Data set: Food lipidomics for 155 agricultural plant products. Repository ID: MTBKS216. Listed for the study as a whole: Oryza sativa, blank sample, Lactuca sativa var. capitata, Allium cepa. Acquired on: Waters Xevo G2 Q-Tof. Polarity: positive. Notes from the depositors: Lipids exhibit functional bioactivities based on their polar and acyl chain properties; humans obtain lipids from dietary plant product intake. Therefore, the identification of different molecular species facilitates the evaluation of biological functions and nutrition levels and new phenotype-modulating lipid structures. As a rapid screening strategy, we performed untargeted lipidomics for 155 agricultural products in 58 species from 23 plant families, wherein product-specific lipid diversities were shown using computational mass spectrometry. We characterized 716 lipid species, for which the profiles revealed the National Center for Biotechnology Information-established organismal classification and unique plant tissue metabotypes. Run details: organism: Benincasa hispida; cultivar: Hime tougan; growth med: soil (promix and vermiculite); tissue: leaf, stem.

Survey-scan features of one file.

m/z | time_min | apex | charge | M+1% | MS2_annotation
353.268 | 2.01 | 1.5e4 | 1 | 23 |
375.256 | 2.01 | 5.5e3 | - | - |
370.294 | 2.01 | 3.7e3 | - | - |
393.277 | 2.01 | 2.9e3 | - | - |
375.252 | 2.02 | 5.7e3 | 1 | 17 |
261.221 | 2.02 | 4.7e3 | 1 | 16 |
274.158 | 2.02 | 3.5e3 | 1 | 18 |
1022.566 | 2.04 | 2.8e3 | - | - |
1022.819 | 2.05 | 3.7e3 | 2 | 63 |
618.426 | 2.07 | 6.9e3 | - | - |
619.430 | 2.08 | 5.0e3 | 1 | 32 |
1029.320 | 2.13 | 5.5e4 | 1 | 17 |
1029.068 | 2.13 | 4.6e4 | 2 | 106 |
1029.821 | 2.13 | 3.4e4 | 1 | 4 |
1028.819 | 2.13 | 1.8e4 | - | - |
1371.422 | 2.13 | 5.8e3 | 3 | 270 |
1033.576 | 2.13 | 3.1e3 | 1 | 12 |
1033.325 | 2.13 | 2.4e3 | 2 | 78 |
285.222 | 2.13 | 2.0e3 | - | - |
383.317 | 2.18 | 2.7e3 | - | - |
1077.884 | 2.18 | 2.1e3 | - | - |
1078.544 | 2.18 | 1.9e3 | - | - |
566.379 | 2.19 | 1.8e5 | 1 | 33 |
355.284 | 2.30 | 7.8e3 | 1 | 20 |
263.237 | 2.30 | 6.7e3 | 1 | 20 |
377.265 | 2.30 | 5.6e3 | 1 | 14 |
337.274 | 2.30 | 4.2e3 | 1 | 25 |
372.308 | 2.30 | 3.6e3 | 1 | 33 |
245.227 | 2.30 | 2.1e3 | - | - |
315.253 | 2.31 | 4.7e4 | 1 | 21 |
241.180 | 2.31 | 3.9e3 | - | - |
726.471 | 2.35 | 1.8e3 | - | - |
1164.669 | 2.36 | 2.1e3 | - | - |
1164.332 | 2.37 | 5.9e3 | - | - |
1162.995 | 2.37 | 5.8e3 | 3 | 172 |
256.264 | 2.38 | 6.3e4 | 1 | 19 |
511.517 | 2.38 | 5.7e3 | - | - |
618.427 | 2.38 | 2.8e3 | - | - |
1152.321 | 2.43 | 2.2e3 | 3 | 197 |
784.470 | 2.43 | 2.1e3 | 1 | 69 |
1078.211 | 2.48 | 2.6e3 | - | - |
1158.333 | 2.55 | 5.7e4 | 1 | 21 |
1158.668 | 2.55 | 4.1e4 | 1 | 11 |
1157.664 | 2.55 | 2.6e4 | - | - |
1159.003 | 2.55 | 2.5e4 | 1 | 9 |
601.421 | 2.57 | 2.0e5 | 1 | 39 | C40H57O4+
583.412 | 2.57 | 5.8e4 | 1 | 43 |
565.402 | 2.57 | 1.9e4 | 1 | 58 |
181.123 | 2.57 | 5.2e3 | 1 | 7 |
167.106 | 2.57 | 1.8e3 | - | - |
600.415 | 2.59 | 8.3e4 | - | - |
599.408 | 2.59 | 6.7e3 | - | - |
617.418 | 2.59 | 3.1e3 | - | - |
357.301 | 2.61 | 4.1e3 | - | - |
828.536 | 2.61 | 2.0e3 | - | - |
820.546 | 2.63 | 9.4e3 | 1 | 58 |
419.781 | 2.65 | 4.2e3 | 2 | 43 |
282.221 | 2.68 | 5.4e4 | 1 | 23 |
1072.215 | 2.69 | 6.6e3 | 3 | 168 |
986.604 | 2.72 | 7.0e3 | 1 | 51 |
601.423 | 2.74 | 4.8e5 | 1 | 42 | C40H57O4+
583.413 | 2.74 | 3.6e4 | - | - |
491.349 | 2.74 | 3.1e3 | 1 | 32 |
970.608 | 2.74 | 2.2e3 | 1 | 48 |
284.293 | 2.81 | 8.8e4 | 1 | 20 |
762.491 | 2.81 | 6.0e3 | 1 | 40 |
428.787 | 2.81 | 2.1e3 | - | - |
822.562 | 2.83 | 1.9e4 | 1 | 50 |
420.788 | 2.83 | 7.5e3 | 2 | 48 |
419.781 | 2.85 | 3.6e3 | 2 | 42 |
428.783 | 2.85 | 3.1e3 | - | - |
823.563 | 2.87 | 6.9e3 | - | - |
441.794 | 2.87 | 3.1e3 | 2 | 47 |
848.577 | 2.90 | 1.6e4 | 1 | 54 |
433.795 | 2.90 | 6.1e3 | 2 | 46 |
806.532 | 2.92 | 1.6e4 | 1 | 49 |
412.776 | 2.92 | 1.9e3 | 2 | 42 |
310.310 | 2.94 | 4.0e3 | 1 | 23 |
821.556 | 2.94 | 1.8e3 | - | - |
773.512 | 2.95 | 4.7e3 | 1 | 60 |
410.777 | 2.95 | 2.5e3 | - | - |
824.551 | 2.97 | 3.5e4 | 1 | 48 |
829.507 | 2.97 | 5.5e3 | 1 | 48 |
773.524 | 2.97 | 5.3e3 | 1 | 53 |
812.541 | 2.97 | 2.4e3 | - | - |
611.467 | 2.98 | 5.2e3 | 1 | 41 |
813.515 | 2.98 | 3.6e3 | 1 | 36 |
809.560 | 2.98 | 3.4e3 | 1 | 31 |
379.259 | 2.98 | 2.7e3 | - | - |
601.422 | 3.04 | 7.7e4 | 1 | 38 | C40H57O4+
600.416 | 3.04 | 4.3e4 | - | - |
824.576 | 3.04 | 4.9e3 | - | - |
850.594 | 3.07 | 2.5e4 | 1 | 52 |
434.804 | 3.07 | 7.5e3 | 2 | 44 |
442.800 | 3.07 | 5.3e3 | 2 | 65 |
421.776 | 3.07 | 2.4e3 | - | - |
808.548 | 3.10 | 2.7e4 | 1 | 46 |
413.783 | 3.10 | 3.5e3 | - | - |
279.160 | 3.10 | 2.8e3 | 1 | 20 |
585.428 | 3.14 | 9.8e4 | 1 | 39 | C40H57O3+
391.283 | 3.14 | 6.2e4 | 1 | 26 |
567.419 | 3.14 | 4.8e4 | 1 | 38 |
584.421 | 3.14 | 3.2e4 | - | - |
149.024 | 3.14 | 1.5e4 | 1 | 10 |
167.034 | 3.14 | 7.6e3 | - | - |
279.158 | 3.14 | 7.4e3 | 1 | 8 |
411.783 | 3.14 | 3.2e3 | 2 | 53 |
450.358 | 3.14 | 2.9e3 | - | - |
814.544 | 3.14 | 2.0e3 | 1 | 62 |
181.123 | 3.17 | 5.3e3 | - | - |
371.315 | 3.17 | 3.7e3 | - | - |
424.791 | 3.17 | 2.6e3 | 2 | 75 |
784.546 | 3.23 | 7.1e4 | 1 | 50 |
857.526 | 3.23 | 6.3e4 | 1 | 36 |
826.593 | 3.23 | 3.2e4 | 1 | 51 |
430.801 | 3.23 | 1.0e4 | 2 | 45 |
409.778 | 3.23 | 8.4e3 | 2 | 51 |
422.803 | 3.23 | 6.9e3 | 2 | 43 |
401.779 | 3.23 | 6.2e3 | 1 | 9 |
806.521 | 3.23 | 4.9e3 | - | - |
339.266 | 3.26 | 3.0e3 | - | - |
810.562 | 3.26 | 2.6e3 | - | - |
592.455 | 3.29 | 7.6e3 | 1 | 57 |
575.430 | 3.29 | 4.2e3 | - | - |
852.604 | 3.29 | 2.7e3 | - | - |
931.541 | 3.29 | 2.5e3 | - | - |
395.365 | 3.30 | 2.3e3 | 1 | 39 |
790.560 | 3.31 | 2.1e3 | - | - |
832.524 | 3.32 | 2.3e3 | 1 | 56 |
738.505 | 3.33 | 9.1e3 | 1 | 40 |
761.489 | 3.33 | 3.3e3 | - | - |
425.798 | 3.33 | 3.2e3 | 2 | 78 |
767.484 | 3.34 | 2.8e3 | - | - |
338.341 | 3.36 | 5.3e4 | 1 | 23 |
594.471 | 3.36 | 3.3e4 | 1 | 42 | C35H64NO6+
577.445 | 3.36 | 1.5e4 | 1 | 38 | C35H61O6+
397.382 | 3.36 | 1.4e4 | - | - |
809.547 | 3.36 | 3.3e3 | - | - |
334.266 | 3.36 | 2.6e3 | - | - |
755.522 | 3.40 | 4.2e3 | - | - |
339.269 | 3.40 | 2.0e3 | - | - |
857.517 | 3.43 | 5.4e3 | - | - |
598.489 | 3.43 | 1.9e3 | - | - |
953.561 | 3.46 | 1.7e4 | - | - |
419.314 | 3.46 | 3.6e3 | - | - |
551.422 | 3.49 | 5.5e5 | 1 | 42 |
568.425 | 3.49 | 8.0e4 | - | - |
569.431 | 3.49 | 7.2e4 | 1 | 28 |
533.413 | 3.49 | 1.0e4 | - | - |
724.489 | 3.49 | 8.8e3 | - | - |
345.257 | 3.49 | 7.5e3 | - | - |
741.518 | 3.49 | 3.0e3 | - | - |
954.613 | 3.52 | 1.8e6 | 1 | 54 |
834.536 | 3.52 | 6.5e4 | - | - |
613.481 | 3.52 | 5.7e4 | - | - |
765.528 | 3.52 | 9.2e3 | - | - |
776.533 | 3.52 | 8.9e3 | - | - |
595.471 | 3.52 | 3.8e3 | - | - |
335.261 | 3.52 | 3.6e3 | - | - |
812.570 | 3.52 | 2.9e3 | 1 | 60 |
725.506 | 3.52 | 1.9e3 | - | - |
760.510 | 3.56 | 1.4e5 | 1 | 49 |
571.470 | 3.56 | 7.5e4 | 1 | 42 |
743.483 | 3.56 | 6.2e4 | - | - |
851.548 | 3.56 | 1.2e4 | - | - |
752.518 | 3.56 | 3.5e3 | 1 | 42 |
757.528 | 3.56 | 3.4e3 | - | - |
778.533 | 3.64 | 8.3e5 | 1 | 47 | PC 36:6, C44H76NO8P [M+H]+
762.522 | 3.64 | 1.6e5 | 1 | 45 | PG 34:3, C40H73O10P [M+NH4]+
573.484 | 3.64 | 1.0e5 | 1 | 38 |
736.486 | 3.64 | 9.5e4 | 1 | 45 | PE 36:6, C41H70NO8P [M+H]+
745.496 | 3.64 | 7.7e4 | 1 | 46 | C40H73O10P [M+H]+
1523.020 | 3.64 | 2.5e4 | - | - |
1525.036 | 3.64 | 1.0e4 | - | - |
1490.995 | 3.64 | 8.9e3 | - | - |
739.502 | 3.64 | 6.7e3 | - | - |
728.517 | 3.67 | 2.5e4 | 1 | 42 |
1487.010 | 3.67 | 8.6e3 | - | - |
1490.004 | 3.67 | 5.1e3 | - | - |
956.625 | 3.71 | 1.8e5 | 1 | 59 |
551.421 | 3.71 | 1.1e5 | 1 | 45 |
766.540 | 3.71 | 4.1e4 | 1 | 57 |
754.534 | 3.71 | 3.9e4 | 1 | 44 |
568.425 | 3.71 | 2.9e4 | - | - |
837.547 | 3.71 | 1.2e4 | - | - |
790.544 | 3.71 | 8.8e3 | 1 | 50 |
597.486 | 3.71 | 6.7e3 | - | - |
758.495 | 3.71 | 3.2e3 | - | - |
808.560 | 3.71 | 2.6e3 | - | - |
822.557 | 3.71 | 2.1e3 | - | - |
712.487 | 3.74 | 2.8e3 | 1 | 36 |
714.548 | 3.78 | 8.6e4 | - | - |
616.489 | 3.78 | 6.8e3 | - | - |
337.271 | 3.78 | 5.5e3 | 1 | 30 |
1537.059 | 3.78 | 1.9e3 | - | - |
792.558 | 3.82 | 3.2e6 | 1 | 53 |
780.549 | 3.82 | 6.2e5 | 1 | 48 | C44H78NO8P [M+H]+
613.480 | 3.82 | 3.3e5 | - | - | C39H64O5 [M+H]+
775.532 | 3.82 | 3.7e4 | - | - |
335.257 | 3.82 | 2.8e4 | 1 | 24 |
595.469 | 3.82 | 1.9e4 | - | - |
833.583 | 3.82 | 1.5e4 | 1 | 56 |
783.560 | 3.82 | 1.5e4 | - | - |
757.522 | 3.82 | 1.3e4 | - | - |
742.535 | 3.82 | 8.5e3 | - | - |
730.533 | 3.85 | 2.4e4 | 1 | 45 |
702.503 | 3.85 | 2.2e4 | 1 | 45 |
1501.043 | 3.85 | 2.1e4 | - | - |
1460.012 | 3.85 | 1.7e4 | 1 | 49 |
1465.025 | 3.85 | 1.2e4 | 1 | 91 |
1477.009 | 3.85 | 5.3e3 | - | - |
1527.060 | 3.85 | 5.3e3 | - | - |
685.477 | 3.85 | 5.2e3 | - | - |
932.626 | 3.89 | 4.5e5 | 1 | 53 |
768.557 | 3.89 | 2.4e5 | 1 | 48 |
549.485 | 3.89 | 1.7e5 | 1 | 40 |
721.497 | 3.89 | 8.9e4 | 1 | 43 |
589.481 | 3.89 | 3.1e4 | - | - |
838.568 | 3.89 | 2.4e4 | 1 | 45 |
571.470 | 3.89 | 4.7e3 | - | - |
751.533 | 3.89 | 4.2e3 | - | - |
1519.078 | 3.89 | 3.8e3 | 1 | 87 |
599.500 | 3.89 | 3.4e3 | - | - |
1453.042 | 3.89 | 2.2e3 | - | - |
313.273 | 3.89 | 2.2e3 | - | - |
601.506 | 3.89 | 2.2e3 | - | - |
764.540 | 3.92 | 8.9e4 | 1 | 45 | PG 34:2, C40H75O10P [M+NH4]+
958.644 | 3.92 | 7.7e4 | 1 | 60 |
575.501 | 3.92 | 6.7e4 | 1 | 41 |
747.514 | 3.92 | 4.8e4 | - | - |
717.566 | 3.92 | 3.9e4 | 1 | 25 |
1503.055 | 3.92 | 2.3e4 | 1 | 83 |
1477.058 | 3.92 | 1.1e4 | - | - |
1468.028 | 3.92 | 9.2e3 | - | - |
806.573 | 3.92 | 5.4e3 | 1 | 44 |
1441.029 | 3.92 | 3.5e3 | - | - |
1495.030 | 3.92 | 3.4e3 | - | - |
1485.039 | 3.92 | 3.2e3 | - | - |
1488.067 | 3.92 | 2.2e3 | - | - |
755.557 | 3.92 | 2.0e3 | - | - |
756.549 | 3.96 | 1.7e6 | 1 | 45 | PC 34:3, C42H78NO8P [M+H]+
551.500 | 3.96 | 1.5e5 | 1 | 42 |
723.513 | 3.96 | 7.8e4 | 1 | 43 |
1481.064 | 3.96 | 2.1e4 | 1 | 30 |
742.540 | 3.96 | 1.8e4 | - | - |
1514.103 | 3.96 | 1.3e4 | - | - |
1446.028 | 3.96 | 8.5e3 | - | - |
1529.069 | 3.96 | 5.3e3 | 1 | 98 |
814.603 | 3.96 | 2.9e3 | - | - |
1537.100 | 3.96 | 2.3e3 | - | - |
794.573 | 4.00 | 5.7e5 | 1 | 48 |
714.503 | 4.00 | 4.5e5 | 1 | 44 | PE 34:3, C39H72NO8P [M+H]+
615.495 | 4.00 | 5.9e4 | - | - |
1496.066 | 4.00 | 3.7e4 | - | - |
1470.053 | 4.00 | 3.3e4 | - | - |
1491.050 | 4.00 | 2.6e4 | 1 | 90 |
1538.114 | 4.00 | 2.3e4 | - | - |
744.550 | 4.00 | 2.0e4 | 1 | 47 |
1472.058 | 4.00 | 1.2e4 | 1 | 35 |
1559.108 | 4.00 | 7.7e3 | 1 | 116 |
1533.095 | 4.00 | 7.5e3 | 1 | 100 |
1499.074 | 4.00 | 5.3e3 | - | - |
782.565 | 4.03 | 1.2e6 | 1 | 47 |
577.516 | 4.03 | 3.9e4 | - | - |
704.520 | 4.03 | 3.8e4 | 1 | 38 |
749.526 | 4.03 | 2.3e4 | - | - |
1469.050 | 4.03 | 1.9e4 | - | - |
1455.024 | 4.03 | 1.4e4 | - | - |
1565.129 | 4.03 | 1.3e4 | 1 | 55 |
1522.081 | 4.03 | 1.1e4 | 1 | 107 |
1443.036 | 4.03 | 8.1e3 | 1 | 82 |
687.494 | 4.03 | 7.7e3 | 1 | 51 |
1517.059 | 4.03 | 5.3e3 | - | - |
840.619 | 4.03 | 4.3e3 | - | - |
864.570 | 4.03 | 4.2e3 | - | - |
752.540 | 4.03 | 4.0e3 | - | - |
934.643 | 4.07 | 4.1e4 | - | - |
732.550 | 4.11 | 2.9e4 | 1 | 44 |
808.583 | 4.14 | 2.0e4 | 1 | 52 |
1541.129 | 4.14 | 1.1e4 | - | - |
754.550 | 4.14 | 4.0e3 | - | - |
793.574 | 4.14 | 2.7e3 | - | - |
1446.055 | 4.14 | 2.4e3 | - | - |
758.565 | 4.18 | 2.3e6 | 1 | 46 | PC 34:2, C42H80NO8P [M+H]+
770.573 | 4.18 | 2.4e5 | 1 | 49 |
1516.126 | 4.18 | 1.1e5 | 1 | 91 |
1511.113 | 4.18 | 9.4e3 | 1 | 94 |
1523.112 | 4.18 | 3.4e3 | - | - |
313.275 | 4.18 | 3.4e3 | - | - |
184.075 | 4.18 | 2.0e3 | - | - |
716.519 | 4.21 | 6.0e5 | 1 | 43 | PE 34:2, C39H74NO8P [M+H]+
766.555 | 4.21 | 6.5e4 | 1 | 45 |
577.517 | 4.21 | 6.3e4 | 1 | 42 |
1475.082 | 4.21 | 5.4e4 | 1 | 45 |
749.529 | 4.21 | 3.7e4 | 1 | 44 |
1465.044 | 4.21 | 2.2e4 | - | - |
1507.090 | 4.21 | 1.5e4 | 1 | 42 |
1508.094 | 4.21 | 1.3e4 | 1 | 52 |
1467.047 | 4.21 | 7.8e3 | 1 | 39 |
758.652 | 4.21 | 7.6e3 | - | - |
731.540 | 4.21 | 3.8e3 | - | - |
866.604 | 4.21 | 2.8e3 | - | - |
963.669 | 4.21 | 2.4e3 | - | - |
796.590 | 4.25 | 2.2e5 | 1 | 51 |
960.660 | 4.25 | 5.4e4 | 1 | 57 |
1495.079 | 4.25 | 1.1e4 | 1 | 92 |
618.517 | 4.25 | 1.0e4 | - | - |
1501.104 | 4.25 | 9.2e3 | 1 | 55 |
554.513 | 4.25 | 8.8e3 | - | - |
1533.113 | 4.25 | 3.0e3 | - | - |
920.558 | 4.25 | 2.9e3 | - | - |
1447.065 | 4.25 | 2.9e3 | - | - |
911.650 | 4.25 | 2.3e3 | - | - |
1542.143 | 4.29 | 1.2e4 | 1 | 88 |
746.567 | 4.29 | 9.4e3 | 1 | 40 |
706.537 | 4.29 | 5.5e3 | 1 | 56 |
784.582 | 4.32 | 6.0e5 | 1 | 47 |
768.571 | 4.32 | 7.6e4 | - | - | PG 34:0, C40H79O10P [M+NH4]+
630.508 | 4.32 | 5.6e4 | 1 | 40 |
751.546 | 4.32 | 3.9e4 | 1 | 48 |
822.608 | 4.32 | 2.7e4 | - | - |
562.493 | 4.32 | 1.4e4 | 1 | 39 |
1535.120 | 4.32 | 8.0e3 | 1 | 92 |
742.536 | 4.36 | 3.8e4 | 1 | 48 | PE 36:3, C41H76NO8P [M+H]+
1568.162 | 4.36 | 5.6e3 | 1 | 94 |
842.638 | 4.36 | 5.0e3 | 1 | 54 |
1526.120 | 4.36 | 2.7e3 | 1 | 96 |
430.379 | 4.39 | 5.3e4 | - | - |
734.568 | 4.39 | 3.2e4 | 1 | 50 |
810.599 | 4.39 | 2.8e4 | 1 | 51 | PC 38:4, C46H84NO8P [M+H]+
429.372 | 4.39 | 2.2e4 | - | - |
925.531 | 4.39 | 4.4e3 | 1 | 58 |
772.587 | 4.43 | 7.2e4 | 1 | 50 |
760.582 | 4.46 | 2.4e5 | 1 | 48 | C42H82NO8P [M+H]+
718.535 | 4.46 | 2.8e4 | - | - | PE 34:1, C39H76NO8P [M+H]+
720.540 | 4.46 | 3.2e3 | - | - |
551.420 | 4.46 | 3.1e3 | - | - |
886.485 | 4.46 | 2.5e3 | - | - |
568.425 | 4.46 | 1.9e3 | - | - |
907.519 | 4.50 | 5.6e5 | 1 | 73 |
799.609 | 4.50 | 2.7e4 | - | - |
906.515 | 4.54 | 1.1e4 | - | - |
905.512 | 4.54 | 2.6e3 | - | - |
921.488 | 4.54 | 2.3e3 | - | - |
632.523 | 4.57 | 8.5e4 | 1 | 46 | C39H66O5 [M+NH4]+
674.568 | 4.57 | 2.7e3 | - | - |
794.585 | 4.60 | 1.9e3 | - | - |
786.598 | 4.63 | 5.0e5 | 1 | 50 | PC 36:2, C44H84NO8P [M+H]+
744.551 | 4.63 | 4.2e4 | 1 | 48 |
824.624 | 4.63 | 6.2e3 | 1 | 43 |
1572.194 | 4.63 | 5.8e3 | 1 | 109 |
988.694 | 4.63 | 5.7e3 | - | - |
597.486 | 4.63 | 3.1e3 | - | - |
808.582 | 4.63 | 2.2e3 | - | - |
844.654 | 4.66 | 4.4e3 | 1 | 53 |
774.601 | 4.70 | 1.1e4 | 1 | 48 |
537.535 | 4.70 | 8.4e3 | - | - |
889.510 | 4.70 | 3.9e3 | 1 | 72 |
907.522 | 4.76 | 1.4e5 | 1 | 73 |
569.434 | 4.76 | 9.7e3 | 1 | 37 |
568.426 | 4.76 | 7.0e3 | - | - |
906.541 | 4.76 | 3.9e3 | - | - |
905.578 | 4.76 | 3.1e3 | - | - |
800.622 | 4.79 | 1.4e4 | - | - |
885.555 | 4.79 | 1.9e3 | - | - |
608.523 | 4.83 | 1.5e5 | 1 | 43 |
817.656 | 4.83 | 2.1e4 | - | - |
591.498 | 4.83 | 1.9e4 | 1 | 38 |
770.571 | 4.83 | 1.0e4 | 1 | 43 |
622.543 | 4.83 | 3.8e3 | 1 | 32 |
649.552 | 4.83 | 3.5e3 | - | - |
634.539 | 4.86 | 8.2e4 | 1 | 43 |
812.616 | 4.86 | 1.9e4 | 1 | 48 | PC 38:3, C46H86NO8P [M+H]+
573.485 | 4.86 | 1.1e4 | 1 | 42 |
675.567 | 4.86 | 2.8e3 | - | - |
617.513 | 4.89 | 6.8e3 | 1 | 45 |
676.586 | 4.89 | 5.3e3 | - | - |
639.496 | 4.89 | 2.8e3 | 1 | 41 |
662.568 | 4.89 | 2.6e3 | 1 | 26 |
763.604 | 4.89 | 2.2e3 | - | - |
599.502 | 4.92 | 7.0e3 | - | - |
451.356 | 4.92 | 6.3e3 | - | - |
842.589 | 4.92 | 5.6e3 | 1 | 51 |
891.523 | 4.96 | 4.7e4 | 1 | 74 |
869.556 | 4.96 | 2.1e3 | - | - |
481.495 | 4.96 | 2.0e3 | - | - |
788.613 | 4.98 | 5.5e4 | 1 | 48 | PC 36:1, C44H86NO8P [M+H]+
890.514 | 4.98 | 6.8e3 | - | - |
798.641 | 4.98 | 5.5e3 | 1 | 50 |
429.371 | 5.03 | 3.9e3 | 1 | 35 |
826.638 | 5.03 | 2.7e3 | - | - |
830.666 | 5.04 | 7.0e3 | - | - |
772.583 | 5.06 | 1.8e4 | 1 | 45 |
610.538 | 5.09 | 1.3e5 | 1 | 41 | DG 34:2, C37H68O5 [M+NH4]+
663.450 | 5.09 | 4.3e4 | 1 | 51 |
680.478 | 5.09 | 1.3e4 | 1 | 40 | C42H67NO4P+
313.272 | 5.09 | 9.2e3 | 1 | 18 |
909.533 | 5.09 | 7.3e3 | 1 | 61 |
615.493 | 5.09 | 6.5e3 | - | - |
624.554 | 5.09 | 3.2e3 | - | - |
